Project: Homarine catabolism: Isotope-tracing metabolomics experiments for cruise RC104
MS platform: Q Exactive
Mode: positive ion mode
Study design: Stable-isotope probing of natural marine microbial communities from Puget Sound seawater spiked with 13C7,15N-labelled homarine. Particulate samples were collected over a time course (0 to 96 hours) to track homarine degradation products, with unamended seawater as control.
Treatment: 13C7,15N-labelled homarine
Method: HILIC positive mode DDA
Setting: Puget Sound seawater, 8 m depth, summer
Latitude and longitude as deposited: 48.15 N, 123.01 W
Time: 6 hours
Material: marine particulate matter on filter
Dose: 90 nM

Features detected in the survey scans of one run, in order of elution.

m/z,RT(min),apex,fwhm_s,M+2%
125.107,22.62,8.3e3,38,-
142.004,22.64,1.2e4,24,-
221.987,22.64,9.1e3,36,-
100.051,22.64,8.7e3,21,-
183.034,22.64,7.6e3,91,-
152.128,22.64,7.5e3,26,-
172.116,22.64,6.6e3,19,-
229.072,22.66,9.5e3,107,-
115.557,22.66,9.0e3,31,-
129.102,22.68,7.2e3,9,-
268.977,22.70,1.1e4,31,-
107.086,22.70,6.8e3,21,-
239.976,22.73,1.1e4,77,-
142.048,22.75,1.7e4,10,-
226.180,22.75,7.6e3,18,-
102.055,22.75,6.7e3,7,-
415.981,22.75,6.6e3,15,-
84.012,22.77,5.6e4,92,-
106.038,22.77,1.1e4,24,-
213.282,22.77,9.3e3,31,-
142.123,22.77,8.0e3,12,-
202.997,22.77,7.9e3,12,-
260.021,22.77,7.6e3,24,-
77.039,22.80,1.5e4,33,-
88.089,22.80,9.4e3,36,-
256.987,22.80,8.4e3,11,-
289.000,22.80,8.1e3,21,-
375.942,22.80,7.8e3,17,-
110.060,22.80,7.4e3,21,-
80.980,22.80,7.3e3,14,-
230.084,22.82,9.3e3,66,-
115.059,22.82,8.7e3,38,-
319.115,22.82,8.6e3,57,-
142.048,22.85,1.4e4,7,-
132.102,22.85,1.0e4,102,-
123.015,22.85,8.0e3,39,-
105.074,22.85,6.6e3,42,-
156.983,22.87,2.2e4,22,-
97.085,22.87,1.4e4,61,-
390.939,22.87,1.0e4,41,-
259.008,22.87,9.9e3,15,-
185.058,22.87,7.6e3,18,-
281.970,22.87,7.5e3,69,-
81.521,22.87,6.5e3,15,-
260.997,22.89,1.4e4,60,-
320.109,22.89,1.3e4,62,-
438.997,22.89,8.2e3,46,-
289.009,22.89,7.1e3,11,-
234.133,22.89,6.8e3,32,-
273.951,22.89,6.5e3,17,-
142.048,22.91,1.6e4,7,-
247.960,22.91,1.5e4,53,-
433.933,22.91,1.2e4,43,-
117.102,22.91,8.1e3,59,-
237.954,22.91,7.0e3,8,-
205.991,22.94,1.3e4,48,-
112.087,22.94,7.6e3,21,-
123.055,22.94,7.2e3,21,-
392.287,22.96,9.5e3,155,-
203.028,22.96,8.5e3,14,-
368.957,22.96,7.8e3,22,-
252.144,22.96,7.4e3,13,-
499.951,22.96,7.1e3,15,-
90.055,22.96,6.7e3,21,-
477.923,22.98,7.1e3,10,-
181.994,23.01,1.1e4,52,-
416.978,23.01,1.0e4,41,-
334.089,23.03,1.5e4,129,-
412.947,23.03,1.3e4,38,-
301.952,23.03,1.1e4,49,-
157.134,23.03,1.1e4,24,-
648.885,23.03,7.3e3,11,-
396.970,23.05,3.3e4,41,-
523.895,23.05,1.4e4,102,-
175.981,23.05,1.3e4,63,-
279.001,23.05,1.2e4,27,-
206.934,23.05,1.1e4,41,-
184.032,23.05,9.9e3,17,-
97.040,23.05,9.6e3,48,-
304.937,23.05,8.4e3,22,-
175.990,23.05,7.0e3,20,-
165.064,23.08,3.9e4,54,-
319.115,23.08,1.1e4,34,-
214.902,23.08,9.9e3,130,-
263.960,23.08,9.0e3,26,-
183.033,23.08,9.0e3,48,-
328.978,23.10,3.6e4,74,-
178.014,23.10,2.2e4,57,-
95.048,23.10,1.6e4,39,-
122.688,23.10,1.4e4,41,-
160.003,23.10,1.2e4,47,-
180.003,23.10,1.1e4,45,-
260.021,23.10,1.0e4,21,-
215.145,23.10,9.2e3,14,-
153.033,23.10,6.6e3,14,-
142.048,23.13,2.5e4,31,-
289.000,23.13,1.5e4,34,-
242.019,23.13,1.4e4,31,-
142.996,23.13,1.1e4,37,-
178.023,23.13,1.0e4,22,-
